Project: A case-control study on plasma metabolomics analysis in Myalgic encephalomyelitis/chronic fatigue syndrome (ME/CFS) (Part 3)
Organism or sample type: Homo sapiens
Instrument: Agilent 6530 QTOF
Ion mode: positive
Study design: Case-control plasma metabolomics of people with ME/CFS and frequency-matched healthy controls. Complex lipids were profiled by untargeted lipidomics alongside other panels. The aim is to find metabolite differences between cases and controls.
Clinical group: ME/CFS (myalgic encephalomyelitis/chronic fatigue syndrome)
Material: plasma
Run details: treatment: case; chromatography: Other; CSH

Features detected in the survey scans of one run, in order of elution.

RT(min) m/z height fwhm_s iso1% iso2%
6.46 795.632 4.3e3 7 69 30
6.46 242.121 4.0e3 36 - -
6.46 684.612 3.5e3 7 - -
6.46 826.682 3.1e3 13 - -
6.46 272.265 2.9e3 6 - -
6.46 808.659 2.6e3 7 - -
6.46 874.667 2.4e3 8 76 -
6.47 898.518 3.7e3 6 61 77
6.47 837.621 3.0e3 4 - -
6.47 657.487 2.7e3 4 - -
6.47 766.585 2.4e3 11 - -
6.47 302.147 3.7e3 3 - -
6.47 252.226 2.7e3 4 - -
6.47 166.098 2.6e3 4 - -
6.50 825.673 7.2e3 10 - -
6.50 464.374 2.8e3 7 - -
6.51 772.620 5.9e3 6 - -
6.51 786.611 3.3e3 4 - -
6.52 165.113 3.2e3 30 - -
6.52 829.677 3.1e3 7 - -
6.52 323.194 2.3e3 7 - -
6.52 138.906 4.0e3 12 - -
6.52 136.064 2.9e3 3 - -
6.53 242.119 3.4e3 3 - -
6.53 206.089 3.3e3 14 - -
6.53 151.097 2.4e3 9 - -
6.54 667.683 5.9e3 6 - -
6.54 562.949 5.2e3 74 - -
6.54 840.646 5.0e3 5 35 -
6.54 925.541 3.0e3 5 - -
6.54 926.534 2.9e3 8 - -
6.54 606.974 2.5e3 15 46 -
6.55 848.652 4.2e3 8 53 -
6.55 863.637 3.8e3 5 58 -
6.55 178.121 3.7e3 8 - -
6.55 166.103 3.6e3 6 - -
6.55 804.625 3.0e3 4 - -
6.55 780.590 2.8e3 2 - -
6.55 254.826 2.6e3 4 - -
6.55 592.953 2.3e3 9 - -
6.55 246.238 2.3e3 7 - -
6.56 255.237 6.0e3 8 - -
6.56 822.644 5.1e3 7 45 -
6.56 352.254 3.3e3 2 - -
6.56 200.076 2.7e3 4 - -
6.56 905.624 2.4e3 7 - -
6.57 803.652 3.7e3 5 - -
6.57 825.681 3.5e3 2 - -
6.57 548.930 2.8e3 4 - -
6.57 214.093 2.5e3 5 - -
6.57 924.022 2.4e3 10 174 -
6.57 748.622 6.3e3 9 55 -
6.57 559.948 3.9e3 31 - -
6.57 214.088 3.5e3 4 - -
6.57 682.638 2.3e3 7 - -
6.58 821.647 3.8e3 12 - -
6.58 848.649 3.3e3 3 - -
6.58 381.284 2.6e3 18 - -
6.58 256.821 2.4e3 28 - -
6.59 250.986 2.4e3 11 - -
6.60 435.319 4.9e3 31 - -
6.60 390.285 3.0e3 20 - -
6.60 436.334 2.6e3 3 - -
6.60 352.108 2.5e3 21 - -
6.61 679.431 6.8e3 5 - -
6.61 464.381 3.5e3 8 - -
6.61 598.552 2.7e3 6 - -
6.61 350.253 2.3e3 4 - -
6.62 696.648 1.0e4 6 54 -
6.62 780.558 5.0e3 5 59 -
6.62 440.216 4.8e3 27 - -
6.62 766.550 4.5e3 4 60 -
6.62 228.102 3.6e3 3 - -
6.62 302.144 2.8e3 4 - -
6.62 338.091 5.1e3 13 - -
6.62 196.864 2.6e3 5 - -
6.63 774.637 6.4e3 8 - -
6.63 178.118 3.7e3 6 - -
6.63 254.242 3.2e3 16 - -
6.63 752.553 2.8e3 4 - -
6.63 369.347 2.5e3 5 - -
6.64 242.224 5.0e3 4 - -
6.64 239.149 2.6e3 9 - -
6.65 851.668 1.1e4 11 - -
6.65 236.168 5.3e3 8 - -
6.65 269.250 3.1e3 7 - -
6.66 453.228 8.4e3 28 - -
6.67 230.141 4.6e3 11 - -
6.67 250.988 3.0e3 10 - -
6.67 1146.323 4.1e3 5 - -
6.67 283.263 3.4e3 17 - -
6.67 166.100 3.2e3 11 - -
6.67 352.108 3.1e3 3 - -
6.68 267.254 5.7e3 60 - -
6.69 664.453 3.1e3 2 - -
6.70 1147.323 4.4e3 5 99 72
6.70 178.121 3.3e3 2 - -
6.70 714.591 2.7e3 6 - -
6.71 200.075 3.5e3 9 - -
6.71 828.684 2.9e3 5 - -
